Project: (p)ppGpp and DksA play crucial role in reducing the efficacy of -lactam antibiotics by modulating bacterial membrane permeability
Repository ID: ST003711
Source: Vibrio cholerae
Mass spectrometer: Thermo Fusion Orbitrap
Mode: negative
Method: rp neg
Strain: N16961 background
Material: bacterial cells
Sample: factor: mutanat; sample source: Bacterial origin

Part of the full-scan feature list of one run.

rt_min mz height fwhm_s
6.78 127.8701 4.0e3 39
6.78 110.0246 2.9e3 14
6.78 403.8786 2.8e3 16
6.78 239.9875 2.4e3 19
6.81 390.2037 2.3e4 7
6.81 90.7729 6.8e3 35
6.81 325.9014 4.9e3 32
6.81 416.8469 4.5e3 41
6.81 127.0011 4.5e3 14
6.81 147.9700 4.4e3 149
6.81 475.8376 4.2e3 35
6.81 169.0506 3.5e3 19
6.81 433.8369 2.8e3 12
6.81 311.9346 2.7e3 12
6.84 182.8966 7.0e3 101
6.84 159.1025 6.7e3 275
6.84 302.9911 5.2e3 27
6.84 114.0195 5.1e3 168
6.84 173.1182 4.6e3 21
6.84 135.0311 4.5e3 43
6.84 281.8539 4.3e3 19
6.84 193.0094 3.9e3 30
6.84 387.8767 3.9e3 43
6.84 181.9766 3.9e3 57
6.84 154.9961 3.4e3 11
6.87 101.0242 3.5e4 53
6.87 219.9516 7.1e3 161
6.87 187.9344 4.9e3 103
6.87 213.0769 4.7e3 7
6.87 615.8439 3.9e3 30
6.87 592.8369 3.8e3 25
6.87 667.8588 3.3e3 32
6.87 185.1183 3.3e3 14
6.87 512.8787 3.0e3 12
6.90 344.1829 1.9e4 11
6.90 157.0505 1.1e4 99
6.90 176.9603 5.1e3 50
6.90 485.8874 4.6e3 28
6.90 118.9924 4.3e3 7
6.90 324.8810 3.9e3 46
6.90 269.2124 3.9e3 19
6.90 218.9345 3.8e3 23
6.93 524.6266 6.5e3 14
6.93 149.0242 5.1e3 136
6.93 201.8893 5.1e3 181
6.93 174.8289 4.5e3 23
6.93 617.2260 3.4e3 179
6.93 666.8416 3.3e3 12
6.96 357.2145 1.8e4 7
6.99 280.9385 8.3e3 67
6.99 438.8742 5.2e3 41
6.99 417.8998 4.9e3 106
6.99 521.8547 4.9e3 12
6.99 498.9161 4.6e3 21
6.99 365.8884 4.5e3 14
6.99 155.0349 3.4e3 14
6.99 537.8276 3.1e3 16
6.99 236.9993 2.8e3 18
7.02 243.1715 8.3e3 7
7.02 193.9519 5.5e3 7
7.02 169.0869 4.5e3 50
7.02 74.0245 4.0e3 16
7.02 254.9266 3.7e3 12
7.05 165.0192 2.0e4 16
7.05 456.8786 5.1e3 34
7.05 270.9710 4.9e3 28
7.05 163.9287 4.4e3 67
7.05 198.9316 3.0e3 11
7.05 156.9296 3.0e3 14
7.05 728.2290 3.0e3 16
7.07 170.8332 2.0e4 296
7.07 154.0145 1.3e4 30
7.07 90.9956 1.2e4 37
7.07 282.9410 1.0e4 151
7.07 151.0399 3.6e3 19
7.10 114.9897 8.8e3 35
7.10 148.0614 5.2e3 43
7.10 364.8781 4.6e3 14
7.10 222.9488 4.6e3 19
7.10 321.9045 3.5e3 27
7.13 100.9334 3.5e4 25
7.13 330.2037 2.3e4 11
7.13 130.9575 3.8e3 16
7.13 218.9635 3.0e3 21
7.16 384.2506 1.8e4 7
7.16 193.0354 4.1e3 12
7.16 385.9391 3.9e3 11
7.16 211.9145 3.5e3 12
7.16 640.8396 3.5e3 19
7.16 398.8867 2.9e3 19
7.19 207.0122 2.6e4 11
7.19 212.9792 1.3e4 94
7.19 644.8514 4.8e3 28
7.19 367.9186 4.5e3 57
7.19 139.0035 2.8e3 9
7.22 136.8630 6.7e3 58
7.22 388.8741 4.9e3 57
7.22 524.8490 4.4e3 51
7.22 135.0450 3.2e3 14
7.25 172.0978 3.3e4 9
7.25 160.8419 3.0e4 137
7.25 168.9893 2.2e4 101
7.25 131.0712 2.1e4 16
7.25 215.0925 5.4e3 37
7.25 173.1182 5.0e3 18
7.25 842.3917 4.7e3 9
7.25 267.0099 4.7e3 64
7.25 199.0612 2.9e3 9
7.28 203.9368 4.8e3 16
7.28 226.9093 3.7e3 41
7.28 177.0404 3.6e3 11
7.31 147.9628 1.2e4 211
7.31 548.8738 5.1e3 14
7.31 536.8845 4.8e3 69
7.31 127.0011 4.0e3 34
7.31 272.9122 3.5e3 9
7.31 435.9061 3.1e3 14
7.34 378.1673 1.8e4 11
7.34 167.0349 1.0e4 12
7.34 248.8872 5.7e3 227
7.34 344.9115 5.5e3 119
7.34 191.8550 4.6e3 9
7.34 212.9968 3.7e3 12
7.34 136.0402 3.2e3 14
7.37 143.0712 1.3e4 383
7.37 884.5106 1.1e4 7
7.37 222.9503 4.7e3 21
7.37 154.9925 4.4e3 11
7.37 461.8816 4.0e3 30
7.40 432.8655 4.5e3 12
7.40 289.9344 3.8e3 7
7.43 134.0471 3.0e4 137
7.43 204.9567 1.1e4 117
7.43 236.9290 6.3e3 23
7.43 234.9119 4.8e3 44
7.43 159.9818 4.6e3 50
7.43 176.9602 4.3e3 19
7.43 232.9351 3.5e3 7
7.46 154.9741 2.9e4 181
7.46 91.0143 1.8e4 34
7.46 126.9791 5.7e3 80
7.46 438.8741 5.1e3 53
7.46 221.9029 4.7e3 35
7.46 76.9878 4.6e3 44
7.46 248.9220 4.6e3 27
7.46 553.8744 4.4e3 14
7.46 424.9116 3.7e3 32
7.46 144.9432 3.6e3 43
7.46 560.8864 3.1e3 18
7.46 168.9914 3.1e3 11
7.49 90.9925 1.8e4 34
7.49 268.0829 7.6e3 12
7.49 349.9123 5.6e3 128
7.49 413.8815 5.2e3 44
7.52 92.0076 1.2e4 480
7.52 411.8813 1.1e4 158
7.52 300.1931 1.1e4 7
7.52 174.8288 5.0e3 19
7.52 402.8700 4.0e3 11
7.52 355.0036 3.8e3 23
7.55 101.0242 3.3e4 105
7.55 165.0556 2.7e4 7
7.55 275.0161 3.9e3 16
7.55 115.0147 3.3e3 14
7.58 191.0137 1.0e4 78
7.58 179.0349 9.1e3 35
7.58 479.8689 6.9e3 154
7.58 327.8595 4.4e3 35
7.58 208.9843 3.9e3 32
7.58 511.8532 3.5e3 18
7.58 149.0030 3.4e3 19
7.61 340.2244 1.4e4 7
7.61 245.9844 6.8e3 55
7.61 547.8568 5.6e3 163
7.61 500.8530 5.0e3 14
7.61 218.9634 3.9e3 25
7.61 113.0004 2.9e3 11
7.64 277.8770 4.8e3 23
7.64 271.0212 3.3e3 30
7.67 91.2349 8.8e3 23
7.67 90.7730 7.9e3 23
7.67 199.0976 5.9e3 43
7.67 485.8872 3.8e3 27
7.67 299.9312 3.5e3 27
7.69 160.9760 1.7e4 206
7.69 228.9941 1.3e4 58
7.69 486.9034 8.8e3 129
7.69 233.0018 8.1e3 18
7.69 151.0400 4.5e3 32
7.69 174.8290 3.9e3 18
7.69 252.9942 3.7e3 23
7.72 182.9886 3.5e4 62
7.72 342.2401 9.3e3 11
7.72 172.9578 6.8e3 62
7.72 264.9917 6.5e3 30
7.72 200.9978 5.7e3 94
7.72 118.9924 5.5e3 66
7.75 148.9701 2.0e4 294
7.75 208.9366 1.4e4 186
7.75 225.9267 7.7e3 90
7.75 146.9828 5.4e3 69
7.75 229.0105 5.0e3 18
7.75 656.8854 4.5e3 39
7.75 306.0220 3.9e3 20
7.78 219.0306 1.2e4 11
7.78 285.0006 9.8e3 53
7.78 468.8970 6.8e3 96
7.78 401.8525 5.7e3 55
7.78 460.8560 4.0e3 12
7.81 138.0195 2.2e4 23
7.81 497.3349 1.7e4 7
7.81 157.0869 1.0e4 85
7.81 316.8747 7.7e3 85
7.81 290.9712 6.1e3 21
7.81 447.9186 5.7e3 60
7.81 212.9982 5.1e3 32
7.81 515.9065 3.8e3 14
7.84 242.9898 9.2e3 48
7.84 192.9589 5.8e3 89
7.84 277.9908 4.7e3 20
7.84 667.8588 4.5e3 25
7.84 416.8469 4.4e3 14
7.84 270.9711 3.7e3 11
7.87 199.0000 1.7e4 25
7.87 168.8362 1.5e4 301
7.87 292.0064 1.1e4 66
7.87 192.9933 5.2e3 25
7.87 233.8611 5.0e3 66
7.87 160.8437 3.0e3 16
7.90 164.9272 2.9e4 307
7.90 127.0763 1.1e4 12
7.90 332.9221 8.0e3 89
7.90 178.9937 5.4e3 28
7.93 286.9962 2.1e4 55
7.93 90.9929 1.8e4 18
7.93 168.0301 1.1e4 16
7.93 376.2245 1.1e4 7
7.93 178.9489 7.9e3 257
7.93 299.0161 6.3e3 71
7.93 456.8616 6.1e3 106
7.93 123.0279 5.4e3 11
7.93 221.9030 4.7e3 16
7.93 718.8559 4.6e3 34
7.93 382.9986 4.0e3 11
7.96 196.9843 1.3e4 37
7.96 185.0819 1.0e4 206
7.96 408.8872 8.4e3 67
7.96 236.9993 6.4e3 55
7.96 554.8909 6.4e3 92
7.96 155.0712 4.8e3 21
7.99 211.0000 2.4e4 76
7.99 269.1033 2.3e4 7
7.99 188.9980 1.0e4 89
7.99 267.0100 6.8e3 35
7.99 284.9806 6.4e3 35
7.99 243.9471 6.2e3 83
7.99 227.9668 5.6e3 147
7.99 169.0869 5.1e3 39
7.99 548.8739 5.0e3 46
7.99 148.0613 4.4e3 14
8.02 241.1083 1.3e4 11
8.02 276.9241 7.1e3 89
8.02 343.9789 6.3e3 48
8.02 521.8549 6.1e3 50
8.05 223.0200 2.0e4 60
8.05 231.9436 1.3e4 197
8.05 289.0120 9.9e3 59
8.05 412.8990 7.6e3 115
8.05 640.8397 6.4e3 11
8.05 214.9534 5.8e3 89
8.05 90.0276 5.7e3 12
8.05 105.0191 4.4e3 16
8.08 152.9968 1.6e4 16
8.08 236.9793 1.5e4 32
8.08 230.9889 1.5e4 28
8.08 277.9952 1.4e4 34
8.08 216.9930 1.4e4 23
8.08 173.0031 1.1e4 34
8.08 205.0293 6.4e3 60
8.08 432.8655 5.5e3 44
8.11 153.0556 1.9e4 5
8.11 197.0455 1.7e4 7
8.11 485.2045 1.6e4 9
8.11 221.0043 1.4e4 59
8.11 175.9594 1.3e4 243
8.11 257.0055 1.0e4 59
8.11 193.0094 8.6e3 46
8.11 485.8869 5.2e3 11
8.11 366.8749 4.2e3 16
8.14 261.1345 2.9e4 9
8.14 90.9932 1.5e4 48
8.14 254.9899 1.2e4 48
8.14 183.0052 1.1e4 11
8.14 331.0225 8.4e3 66
8.14 225.1134 5.6e3 9
8.14 99.0449 5.1e3 25
8.14 142.9960 4.3e3 20
8.17 294.9822 2.7e4 7
8.17 291.9864 9.3e3 25
8.17 447.9187 5.1e3 16
8.20 363.0287 8.3e3 46
8.20 187.9344 7.4e3 44
8.20 155.0097 7.4e3 60
8.20 103.9763 5.4e3 25
8.20 163.8973 4.9e3 14
8.23 305.0231 3.3e4 75
8.23 274.9962 2.5e4 35
8.23 224.9793 6.3e3 30
8.26 302.9911 1.2e4 51
8.26 321.9970 7.6e3 28
8.26 275.0161 6.6e3 11
8.29 248.9993 1.0e4 20
8.29 166.9243 9.7e3 168
8.29 237.0357 7.5e3 37
8.29 234.9119 6.6e3 18
8.32 301.0120 1.6e4 80
8.32 317.0068 1.2e4 96
8.32 224.9992 9.2e3 51
8.32 168.0301 8.9e3 7
8.32 154.9327 6.9e3 89
8.32 232.9844 6.4e3 9
8.34 334.9976 1.5e4 66
8.34 325.9883 9.8e3 48
8.34 320.8865 5.5e3 16
8.34 185.0031 5.2e3 11
8.34 667.8584 5.2e3 12
8.37 309.9969 3.4e4 21
8.37 293.0068 3.0e4 23
8.37 208.9843 2.3e4 27
8.37 261.0167 1.6e4 16
8.37 381.0194 1.5e4 64
8.37 207.0050 1.3e4 73
8.37 159.0073 8.2e3 83
8.40 145.0869 3.2e4 9
8.40 304.9868 3.2e4 57
8.40 537.9006 1.7e4 124
8.40 282.9779 9.3e3 23
8.40 225.0156 8.4e3 14
8.40 317.8925 7.3e3 92
8.43 268.9853 2.7e4 32
8.43 204.9894 2.5e4 37
8.43 205.0094 1.4e4 69
8.43 354.0030 1.2e4 30
8.43 310.0014 1.2e4 34
8.43 90.9953 1.0e4 34
8.43 277.0085 9.6e3 28
8.43 437.0069 7.5e3 25
8.43 367.9067 6.8e3 112
8.43 480.8863 6.3e3 94
8.46 319.0025 2.5e4 75
8.46 395.9088 2.5e4 138
8.46 333.0183 2.1e4 69
8.46 352.9881 1.0e4 64
8.46 572.8522 9.1e3 73
8.46 181.9174 9.1e3 184
8.46 422.9913 8.7e3 16
8.46 324.0125 8.6e3 41
8.46 313.8807 8.3e3 75
8.46 237.0157 7.7e3 37
8.46 142.9924 6.6e3 11
8.46 315.8777 6.4e3 69
8.46 283.0213 6.3e3 28
8.46 370.8868 6.1e3 23
8.49 190.9937 2.2e4 39
8.49 255.0263 2.0e4 53
8.49 463.8962 1.8e4 137
8.49 287.0326 1.5e4 64
8.49 272.9805 1.4e4 35
8.49 337.0131 8.4e3 28
8.49 361.0131 8.0e3 28
8.49 239.0114 7.2e3 41
8.49 576.8640 6.0e3 83
8.52 307.0026 2.0e4 48
8.52 175.9686 1.8e4 277
8.52 186.9988 1.5e4 67
8.52 311.9438 1.2e4 92
8.52 251.0114 1.0e4 50
8.52 269.0056 9.0e3 85
8.52 508.8765 7.3e3 106
8.52 347.0338 6.8e3 37
8.52 303.0275 6.7e3 25
8.52 387.1147 6.6e3 59
8.52 400.9884 6.4e3 21
8.55 350.9285 1.6e4 192
8.55 531.8837 1.4e4 96
8.55 92.9278 1.4e4 94
8.55 418.9159 1.3e4 142
8.55 385.8801 1.0e4 73
8.58 306.9824 3.2e4 9
8.58 327.9213 2.6e4 151
8.58 447.1300 2.0e4 7
8.58 243.9563 1.6e4 156
8.58 233.1548 1.2e4 289
8.58 340.8996 1.1e4 124
8.58 315.0275 8.8e3 62
8.58 427.0414 7.5e3 25
8.58 427.0046 6.7e3 20
8.58 307.0223 5.6e3 23
8.61 300.9916 3.0e4 30
8.61 469.9131 2.7e4 126
